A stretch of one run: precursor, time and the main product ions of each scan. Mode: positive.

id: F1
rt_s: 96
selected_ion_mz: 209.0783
peak_list:
  84.961: 6
  91.055: 6
  116.050: 23
  134.060: 25
  144.045: 35
  145.019: 5
  149.057: 5
  153.053: 6
  162.030: 6
  162.055: 100

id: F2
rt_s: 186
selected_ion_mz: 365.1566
peak_list:
  139.008: 5
  179.033: 6
  181.080: 6
  305.155: 50
  347.173: 7
  363.164: 100

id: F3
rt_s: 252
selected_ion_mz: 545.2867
peak_list:
  89.061: 6
  97.064: 7
  123.044: 5
  133.087: 8
  137.060: 10
  138.068: 5
  139.007: 7
  139.074: 5
  155.070: 6
  179.069: 5
  181.083: 8
  197.079: 7
  209.081: 10
  211.097: 6
  223.095: 5
  233.077: 12
  251.127: 5
  253.098: 6
  267.125: 5
  279.116: 7
  281.129: 5
  293.138: 4
  305.160: 5
  329.157: 5
  335.182: 6
  337.115: 10
  337.157: 8
  349.183: 8
  358.132: 4
  378.666: 5
  393.212: 5
  520.261: 6
  542.279: 23
  542.774: 23
  543.281: 19
  545.286: 100

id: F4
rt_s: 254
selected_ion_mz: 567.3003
peak_list:
  89.059: 5
  123.041: 5
  133.086: 6
  137.060: 4
  139.011: 3
  163.032: 2
  181.080: 2
  209.075: 3
  211.094: 4
  223.093: 3
  233.078: 4
  237.108: 3
  245.071: 2
  249.111: 2
  253.136: 2
  267.122: 2
  267.156: 3
  274.144: 2
  277.101: 3
  281.141: 3
  295.114: 2
  295.152: 5
  297.126: 2
  305.160: 5
  307.156: 4
  309.131: 4
  309.164: 2
  325.170: 4
  349.183: 5
  365.147: 3
  393.211: 3
  481.263: 3
  564.288: 18
  564.791: 10
  565.297: 5
  567.299: 100

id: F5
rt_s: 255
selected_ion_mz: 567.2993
peak_list:
  89.060: 7
  111.045: 3
  123.044: 3
  133.086: 7
  137.059: 6
  139.076: 4
  169.049: 3
  181.085: 4
  195.099: 4
  197.081: 4
  209.077: 4
  211.095: 6
  233.076: 4
  251.134: 5
  265.102: 4
  267.121: 4
  267.150: 3
  279.123: 5
  281.135: 5
  295.112: 4
  295.151: 6
  297.134: 3
  305.165: 4
  309.134: 3
  309.181: 4
  311.152: 4
  323.146: 8
  329.158: 4
  337.130: 3
  355.171: 4
  481.250: 3
  542.284: 4
  564.286: 12
  564.794: 13
  565.295: 10
  567.299: 100

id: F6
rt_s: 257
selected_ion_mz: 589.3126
peak_list:
  89.058: 3
  123.041: 2
  133.086: 7
  139.005: 2
  181.086: 2
  209.079: 4
  211.094: 2
  217.106: 2
  223.095: 3
  251.084: 2
  251.137: 2
  255.119: 2
  265.142: 2
  267.122: 2
  277.098: 2
  283.116: 3
  287.147: 2
  295.118: 2
  305.153: 2
  307.145: 2
  309.170: 1
  314.103: 2
  323.151: 3
  327.139: 2
  329.155: 3
  341.155: 2
  349.184: 3
  357.147: 2
  393.216: 3
  437.233: 3
  481.272: 2
  586.307: 21
  586.805: 10
  587.303: 6
  587.808: 4
  589.312: 100

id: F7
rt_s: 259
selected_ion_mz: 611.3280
peak_list:
  89.059: 3
  133.085: 7
  137.056: 1
  177.114: 1
  181.083: 1
  193.084: 1
  197.078: 2
  207.056: 1
  209.081: 2
  217.103: 2
  261.127: 2
  267.123: 1
  295.114: 1
  305.145: 2
  306.162: 1
  309.133: 3
  311.082: 2
  311.148: 1
  312.088: 2
  323.145: 2
  325.159: 1
  331.170: 1
  333.062: 4
  339.143: 1
  341.155: 1
  349.178: 1
  351.218: 2
  353.156: 1
  365.194: 1
  385.052: 1
  393.207: 2
  586.305: 2
  608.317: 18
  608.813: 7
  609.327: 4
  611.325: 100

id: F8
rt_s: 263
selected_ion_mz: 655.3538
peak_list:
  89.060: 4
  123.042: 1
  133.085: 5
  137.059: 1
  155.071: 2
  165.091: 2
  177.113: 2
  181.081: 1
  197.079: 2
  209.077: 3
  223.095: 2
  237.111: 1
  261.131: 2
  287.149: 1
  295.151: 1
  305.157: 2
  323.146: 1
  325.160: 2
  329.156: 2
  337.162: 1
  357.155: 1
  367.210: 1
  383.172: 1
  393.208: 2
  403.198: 1
  437.228: 1
  437.256: 1
  481.262: 2
  525.283: 1
  630.325: 2
  652.342: 18
  652.846: 8
  653.295: 2
  653.348: 5
  653.847: 2
  655.351: 100

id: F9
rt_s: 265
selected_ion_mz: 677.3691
peak_list:
  89.062: 3
  111.046: 1
  123.042: 2
  125.047: 1
  133.086: 7
  177.112: 2
  181.084: 1
  197.077: 2
  209.080: 2
  210.079: 1
  217.102: 1
  223.092: 1
  231.069: 1
  261.131: 2
  267.117: 1
  279.119: 1
  305.154: 1
  309.131: 1
  309.162: 1
  327.148: 1
  349.182: 1
  353.152: 1
  365.194: 1
  369.186: 1
  393.212: 2
  397.174: 1
  437.233: 1
  438.235: 1
  481.260: 1
  525.292: 1
  652.375: 1
  674.354: 10
  674.855: 8
  675.356: 4
  675.865: 2
  677.364: 100

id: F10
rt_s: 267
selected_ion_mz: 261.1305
peak_list:
  101.061: 7
  109.101: 6
  136.044: 6
  139.007: 6
  145.016: 5
  153.055: 8
  157.021: 10
  163.035: 8
  167.036: 6
  171.034: 11
  185.050: 6
  218.941: 5
  259.115: 16
  261.130: 100

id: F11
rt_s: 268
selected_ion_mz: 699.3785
peak_list:
  89.060: 3
  123.041: 3
  123.081: 2
  133.085: 7
  155.070: 2
  157.020: 2
  171.030: 1
  177.112: 3
  181.089: 1
  183.060: 2
  197.075: 2
  209.078: 2
  211.092: 1
  251.092: 1
  253.073: 1
  253.110: 2
  285.129: 1
  293.141: 1
  305.158: 2
  323.149: 3
  324.152: 1
  325.196: 1
  329.154: 1
  341.156: 2
  349.180: 2
  353.159: 1
  367.170: 2
  393.209: 2
  399.198: 2
  453.208: 2
  481.263: 3
  569.304: 2
  696.366: 12
  696.869: 11
  697.372: 5
  699.377: 100

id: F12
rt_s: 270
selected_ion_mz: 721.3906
peak_list:
  89.061: 3
  95.048: 2
  95.084: 2
  133.086: 6
  134.092: 2
  137.057: 2
  181.085: 3
  197.077: 2
  199.098: 2
  209.087: 3
  211.091: 2
  213.042: 2
  223.094: 2
  251.087: 2
  255.115: 2
  267.119: 2
  281.145: 2
  283.174: 2
  305.165: 2
  323.146: 2
  345.147: 2
  349.189: 2
  359.167: 2
  383.167: 2
  391.211: 2
  393.210: 3
  419.226: 2
  431.188: 2
  472.210: 6
  482.255: 2
  525.296: 3
  718.383: 13
  718.882: 12
  719.386: 4
  719.884: 3
  721.391: 100

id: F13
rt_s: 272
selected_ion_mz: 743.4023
peak_list:
  89.061: 5
  111.045: 2
  133.086: 6
  138.061: 2
  177.115: 5
  197.083: 2
  209.078: 6
  223.097: 3
  267.118: 3
  283.121: 3
  311.146: 2
  323.154: 2
  325.166: 2
  349.176: 3
  351.144: 2
  365.157: 2
  381.150: 2
  385.181: 2
  397.198: 2
  409.171: 2
  413.176: 2
  419.215: 2
  437.236: 3
  439.198: 2
  455.227: 2
  459.227: 2
  481.268: 3
  525.292: 2
  569.309: 2
  718.381: 2
  740.399: 10
  740.896: 9
  741.389: 6
  743.404: 100

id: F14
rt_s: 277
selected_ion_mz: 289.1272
peak_list:
  97.067: 11
  101.059: 6
  115.006: 6
  115.073: 7
  123.081: 10
  139.007: 6
  139.074: 6
  155.073: 7
  157.016: 8
  163.111: 5
  165.088: 7
  169.086: 5
  175.026: 6
  259.097: 5
  287.115: 9
  289.126: 100

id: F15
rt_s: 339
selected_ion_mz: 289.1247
peak_list:
  95.085: 8
  119.084: 12
  121.101: 12
  123.078: 25
  131.034: 5
  139.072: 5
  159.116: 5
  161.095: 5
  177.035: 6
  260.099: 5
  289.125: 100

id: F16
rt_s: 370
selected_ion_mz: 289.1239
peak_list:
  81.068: 5
  95.085: 6
  97.064: 9
  109.063: 5
  121.100: 11
  123.079: 18
  129.023: 6
  131.002: 5
  137.098: 5
  139.003: 7
  157.015: 12
  159.009: 6
  171.033: 5
  287.107: 9
  289.124: 100

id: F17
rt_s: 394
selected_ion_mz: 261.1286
peak_list:
  69.067: 5
  95.086: 9
  107.085: 6
  109.064: 5
  115.075: 8
  123.080: 14
  157.015: 6
  175.028: 5
  193.041: 5
  259.114: 19
  261.128: 100

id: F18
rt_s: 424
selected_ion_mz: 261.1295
peak_list:
  93.071: 5
  95.085: 5
  97.065: 8
  101.057: 4
  105.071: 7
  107.085: 5
  113.059: 4
  119.083: 5
  121.100: 6
  123.081: 12
  133.101: 4
  139.006: 7
  145.105: 4
  157.016: 5
  175.026: 12
  259.111: 25
  261.131: 100

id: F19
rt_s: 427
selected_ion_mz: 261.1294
peak_list:
  91.056: 5
  95.086: 5
  105.070: 6
  108.062: 6
  109.067: 8
  109.100: 6
  123.081: 17
  139.005: 7
  157.016: 7
  259.114: 15
  261.130: 100

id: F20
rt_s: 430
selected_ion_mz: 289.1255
peak_list:
  81.070: 9
  93.070: 11
  95.085: 5
  97.063: 7
  109.065: 7
  119.083: 14
  121.099: 6
  123.080: 14
  123.117: 10
  135.045: 5
  153.020: 10
  287.109: 10
  289.125: 100

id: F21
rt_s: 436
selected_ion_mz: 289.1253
peak_list:
  95.086: 6
  99.044: 10
  113.060: 7
  115.075: 6
  121.100: 9
  123.080: 14
  139.007: 10
  149.093: 5
  175.029: 5
  287.113: 6
  289.124: 100

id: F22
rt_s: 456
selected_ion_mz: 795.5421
peak_list:
  97.065: 1
  109.064: 1
  113.057: 1
  123.041: 5
  123.080: 1
  137.056: 2
  179.067: 2
  181.081: 1
  193.082: 1
  195.099: 2
  197.078: 2
  209.079: 3
  211.096: 1
  221.117: 1
  223.094: 1
  237.108: 2
  255.119: 1
  265.105: 1
  267.119: 2
  269.138: 1
  283.116: 1
  293.136: 1
  295.151: 1
  311.146: 1
  329.156: 1
  351.181: 1
  387.194: 1
  397.186: 1
  399.200: 1
  403.186: 2
  413.176: 1
  439.225: 1
  449.222: 1
  459.222: 1
  793.389: 1
  795.542: 100

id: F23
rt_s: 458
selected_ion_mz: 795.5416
peak_list:
  95.048: 1
  123.042: 2
  123.081: 1
  137.059: 2
  139.074: 1
  153.092: 1
  164.082: 1
  165.053: 1
  165.089: 1
  181.080: 1
  193.083: 1
  193.121: 1
  195.102: 1
  197.078: 1
  209.077: 1
  223.090: 1
  237.112: 2
  239.088: 1
  251.127: 2
  255.122: 2
  281.134: 1
  297.129: 1
  325.160: 1
  345.148: 1
  351.176: 1
  367.143: 1
  381.185: 1
  383.171: 1
  395.168: 1
  403.194: 1
  453.208: 1
  459.206: 1
  481.237: 1
  793.390: 1
  793.434: 1
  795.542: 100

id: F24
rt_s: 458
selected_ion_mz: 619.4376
peak_list:
  123.041: 1
  123.080: 1
  153.051: 1
  169.085: 1
  181.081: 1
  193.084: 1
  197.078: 1
  209.076: 1
  223.094: 1
  248.914: 1
  255.124: 1
  267.940: 1
  279.117: 1
  289.945: 1
  290.928: 1
  291.938: 1
  295.149: 1
  331.955: 1
  351.959: 1
  353.954: 1
  373.959: 1
  391.975: 1
  393.969: 3
  395.965: 1
  413.976: 2
  415.970: 1
  455.986: 3
  457.986: 1
  475.993: 3
  477.988: 6
  493.997: 1
  540.004: 15
  541.005: 1
  558.016: 4
  617.360: 1
  619.437: 100

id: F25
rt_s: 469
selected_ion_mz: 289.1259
peak_list:
  93.070: 11
  95.085: 6
  97.066: 8
  99.043: 6
  101.057: 6
  109.101: 5
  119.083: 12
  123.081: 10
  139.078: 7
  161.131: 6
  233.075: 6
  287.109: 14
  289.125: 100

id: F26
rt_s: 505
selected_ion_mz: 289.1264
peak_list:
  93.068: 5
  97.065: 12
  99.045: 6
  101.060: 6
  109.065: 10
  109.100: 5
  113.058: 5
  119.082: 5
  121.101: 8
  123.082: 17
  123.118: 4
  125.058: 5
  131.070: 5
  147.078: 5
  163.112: 5
  169.161: 4
  289.126: 100

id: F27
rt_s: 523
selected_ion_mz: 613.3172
peak_list:
  121.062: 25
  123.042: 100
  123.080: 45
  137.058: 51
  138.063: 28
  163.076: 23
  177.088: 22
  181.085: 76
  193.084: 39
  195.100: 41
  197.078: 47
  209.078: 76
  221.118: 27
  223.094: 41
  237.108: 47
  251.127: 21
  253.106: 36
  255.119: 37
  267.126: 27
  295.151: 71
  308.154: 21
  309.131: 34
  311.152: 38
  313.164: 27
  323.149: 23
  325.160: 37
  327.139: 32
  329.159: 39
  339.144: 21
  341.157: 39
  351.177: 22
  353.153: 25
  367.206: 26
  369.189: 28
  611.338: 22
  613.324: 31

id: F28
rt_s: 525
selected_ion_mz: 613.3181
peak_list:
  109.101: 28
  123.042: 100
  123.080: 36
  137.059: 79
  165.054: 36
  177.088: 30
  179.071: 27
  179.105: 30
  181.084: 68
  193.083: 30
  195.099: 47
  197.077: 66
  209.079: 86
  221.114: 31
  223.095: 38
  235.131: 36
  237.108: 37
  251.088: 42
  251.124: 45
  255.121: 45
  265.104: 26
  267.123: 41
  277.139: 26
  293.136: 25
  293.176: 26
  295.118: 26
  295.151: 60
  309.131: 48
  309.165: 34
  311.146: 61
  313.163: 36
  323.145: 40
  329.157: 76
  339.141: 35
  341.156: 53
  611.335: 36

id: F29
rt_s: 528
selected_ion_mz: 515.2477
peak_list:
  99.045: 15
  121.063: 14
  123.041: 100
  123.081: 31
  125.059: 15
  137.057: 42
  138.063: 15
  139.075: 25
  165.053: 19
  169.086: 14
  177.088: 13
  181.082: 31
  183.063: 17
  193.083: 29
  195.098: 27
  197.080: 33
  207.100: 18
  209.079: 33
  211.095: 18
  221.114: 15
  223.095: 31
  237.107: 29
  251.125: 17
  253.104: 22
  253.147: 19
  255.119: 40
  267.123: 36
  269.139: 30
  271.121: 18
  283.112: 20
  295.150: 13
  297.134: 17
  311.148: 20
  325.172: 17
  513.268: 16
  515.243: 13

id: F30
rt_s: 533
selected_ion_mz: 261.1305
peak_list:
  109.065: 7
  111.049: 6
  123.079: 12
  135.078: 5
  137.102: 6
  156.092: 5
  165.090: 6
  259.116: 18
  261.131: 100

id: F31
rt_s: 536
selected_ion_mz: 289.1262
peak_list:
  67.054: 7
  95.049: 11
  95.086: 7
  97.064: 19
  107.086: 5
  109.066: 10
  111.079: 8
  123.082: 12
  125.059: 5
  149.095: 6
  149.136: 5
  161.130: 5
  169.087: 14
  215.087: 5
  287.120: 5
  289.126: 100

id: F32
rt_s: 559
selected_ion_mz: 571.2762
peak_list:
  113.062: 15
  121.065: 12
  123.042: 100
  123.081: 29
  124.045: 16
  135.083: 16
  137.058: 27
  139.076: 24
  179.070: 17
  179.108: 12
  181.084: 69
  183.064: 19
  193.085: 24
  195.099: 25
  197.079: 41
  209.079: 48
  211.094: 25
  223.093: 31
  237.113: 31
  251.128: 29
  253.108: 14
  253.144: 22
  255.121: 30
  265.105: 15
  267.119: 21
  295.149: 14
  309.130: 15
  309.171: 15
  311.148: 26
  313.163: 21
  323.147: 19
  325.163: 27
  327.145: 14
  329.160: 48
  341.156: 13
  569.303: 19

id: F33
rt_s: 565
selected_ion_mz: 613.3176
peak_list:
  123.042: 100
  123.082: 25
  137.059: 63
  164.082: 20
  179.069: 35
  181.085: 46
  183.064: 21
  193.084: 37
  195.100: 52
  197.077: 50
  209.080: 55
  221.117: 21
  223.094: 38
  235.132: 23
  237.110: 44
  239.091: 22
  251.126: 21
  253.105: 41
  255.120: 37
  267.120: 27
  285.010: 22
  295.121: 22
  295.152: 34
  297.131: 21
  307.151: 25
  309.133: 21
  311.145: 39
  313.163: 24
  323.147: 24
  329.158: 49
  337.159: 19
  341.158: 39
  355.069: 29
  369.184: 24
  611.312: 29
  613.324: 37

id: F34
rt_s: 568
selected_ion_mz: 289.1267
peak_list:
  95.053: 4
  95.086: 9
  97.065: 5
  99.043: 4
  111.045: 4
  111.082: 4
  119.088: 6
  121.063: 4
  121.100: 11
  123.080: 12
  139.078: 4
  153.053: 5
  156.068: 5
  159.118: 4
  165.091: 4
  287.115: 7
  289.126: 100

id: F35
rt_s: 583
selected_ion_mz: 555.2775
peak_list:
  109.101: 27
  121.063: 23
  123.042: 100
  123.081: 30
  137.057: 67
  177.091: 22
  179.069: 25
  179.105: 24
  181.084: 45
  193.084: 40
  195.099: 47
  197.080: 26
  209.079: 22
  223.094: 30
  235.132: 28
  237.111: 67
  249.113: 25
  251.125: 30
  255.120: 28
  263.127: 20
  267.122: 25
  277.143: 20
  283.116: 24
  293.134: 20
  295.113: 26
  295.151: 41
  297.133: 19
  309.132: 29
  311.146: 37
  329.155: 20
  351.180: 19
  551.630: 20
  552.635: 72
  553.263: 25
  553.296: 22
  555.280: 30

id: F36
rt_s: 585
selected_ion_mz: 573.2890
peak_list:
  123.041: 100
  123.080: 34
  137.057: 48
  139.075: 21
  165.052: 20
  165.090: 20
  177.089: 35
  179.068: 23
  179.103: 28
  181.083: 87
  195.101: 36
  197.079: 77
  209.080: 46
  211.095: 39
  223.093: 25
  235.130: 20
  237.109: 44
  239.091: 22
  251.125: 26
  253.105: 31
  253.141: 28
  255.120: 49
  267.121: 33
  269.135: 23
  293.141: 19
  295.153: 34
  311.148: 52
  313.162: 33
  323.147: 28
  327.141: 23
  329.158: 99
  330.159: 21
  515.441: 25
  571.277: 24
  571.465: 88
  573.294: 25

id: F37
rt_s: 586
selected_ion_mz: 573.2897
peak_list:
  97.065: 18
  99.045: 17
  121.063: 18
  123.041: 100
  123.080: 37
  137.058: 55
  153.053: 20
  179.068: 29
  179.105: 19
  181.085: 72
  183.062: 22
  191.068: 17
  193.084: 18
  195.099: 47
  197.078: 47
  209.080: 41
  211.096: 16
  223.096: 22
  235.132: 28
  237.112: 38
  239.123: 24
  251.126: 26
  253.105: 16
  255.120: 64
  267.122: 26
  271.115: 18
  281.133: 20
  293.137: 15
  311.145: 22
  313.161: 38
  323.144: 28
  325.161: 17
  329.157: 93
  369.189: 20
  571.304: 33
  571.468: 69

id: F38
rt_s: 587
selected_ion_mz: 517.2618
peak_list:
  95.085: 11
  97.065: 32
  101.060: 14
  109.100: 11
  121.101: 12
  123.042: 64
  123.080: 31
  124.048: 14
  127.075: 11
  137.059: 44
  137.097: 18
  139.076: 21
  165.053: 13
  169.087: 10
  177.091: 12
  181.084: 45
  183.063: 14
  193.084: 12
  193.124: 11
  195.099: 23
  197.078: 41
  209.079: 21
  211.095: 19
  221.115: 20
  235.133: 10
  237.111: 32
  251.125: 16
  253.140: 15
  255.120: 49
  265.105: 11
  267.123: 23
  271.118: 11
  514.420: 11
  515.275: 14
  515.444: 100
  517.261: 18

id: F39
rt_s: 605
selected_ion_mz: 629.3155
peak_list:
  109.102: 21
  123.041: 75
  123.083: 28
  137.057: 43
  165.054: 20
  177.088: 18
  179.069: 26
  181.083: 68
  183.062: 22
  193.084: 34
  193.122: 18
  195.101: 35
  197.079: 50
  209.080: 47
  211.093: 27
  221.115: 24
  223.093: 24
  235.131: 23
  237.111: 53
  251.125: 34
  253.104: 27
  255.121: 52
  267.123: 32
  295.152: 26
  309.168: 21
  311.145: 36
  313.161: 34
  323.148: 35
  325.164: 33
  327.141: 19
  329.156: 100
  341.159: 41
  369.191: 28
  571.473: 20
  627.492: 23
  629.314: 19

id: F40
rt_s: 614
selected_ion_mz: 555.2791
peak_list:
  97.066: 53
  123.042: 100
  123.080: 36
  137.057: 62
  139.075: 31
  163.073: 38
  165.090: 28
  177.088: 27
  179.069: 41
  179.105: 30
  181.084: 78
  183.063: 38
  193.084: 38
  195.100: 55
  197.082: 38
  209.079: 56
  221.114: 35
  237.109: 78
  251.127: 55
  253.106: 49
  255.121: 56
  267.122: 52
  277.137: 35
  281.134: 35
  283.117: 32
  295.118: 32
  295.153: 58
  309.133: 32
  309.165: 43
  311.147: 56
  329.157: 34
  351.176: 32
  551.636: 44
  552.638: 90
  553.271: 31
  555.282: 47

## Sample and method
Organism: Homo sapiens
Mass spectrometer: maXis
Extract: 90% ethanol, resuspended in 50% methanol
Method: C18 RP-UHPLC, positive ESI, Bruker maXis Impact HD
Material: feces (swab extract)
Title: feeding study
